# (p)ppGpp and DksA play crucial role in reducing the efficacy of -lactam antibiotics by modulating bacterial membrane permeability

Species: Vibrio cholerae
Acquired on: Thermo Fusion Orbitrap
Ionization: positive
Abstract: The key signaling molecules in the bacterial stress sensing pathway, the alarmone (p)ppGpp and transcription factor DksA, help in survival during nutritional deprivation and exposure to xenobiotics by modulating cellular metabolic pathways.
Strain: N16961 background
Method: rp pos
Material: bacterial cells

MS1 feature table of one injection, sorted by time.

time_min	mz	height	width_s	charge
3.68	211.1329	5.9e3	21	-
3.68	159.1128	5.0e3	9	-
3.68	196.0029	4.9e3	12	-
3.68	112.0758	4.2e3	11	-
3.71	402.0942	2.4e4	7	-
3.71	256.0792	9.0e3	28	-
3.71	359.3157	7.0e3	18	-
3.71	267.2320	4.3e3	16	-
3.71	145.0860	4.0e3	18	-
3.74	234.0972	4.3e4	30	1
3.74	129.0546	3.7e4	7	-
3.74	141.0910	1.7e4	25	-
3.74	231.0176	1.7e4	7	-
3.74	178.9638	1.2e4	188	-
3.74	143.9591	7.4e3	135	-
3.74	195.1380	6.7e3	216	-
3.74	175.9852	4.6e3	16	-
3.74	181.0020	4.0e3	11	-
3.77	120.9809	1.6e4	28	-
3.77	183.1015	1.2e4	30	-
3.77	225.1824	7.5e3	67	-
3.77	160.0969	7.4e3	20	-
3.77	282.2792	6.4e3	214	-
3.77	166.0944	4.5e3	28	-
3.77	197.1169	4.3e3	16	-
3.80	198.9849	2.2e4	83	-
3.80	140.0319	1.5e4	18	-
3.80	118.0500	9.8e3	193	-
3.80	323.0987	9.8e3	7	-
3.80	159.1016	8.9e3	181	-
3.80	466.1127	8.4e3	12	-
3.80	280.9937	7.5e3	32	-
3.80	276.1555	6.8e3	11	-
3.80	241.9540	6.1e3	67	-
3.80	174.1278	5.1e3	35	-
3.80	241.1799	4.4e3	27	-
3.80	272.2302	3.9e3	25	-
3.88	353.0405	4.1e4	7	-
3.88	153.0538	3.8e4	7	-
3.88	369.0129	3.4e4	7	-
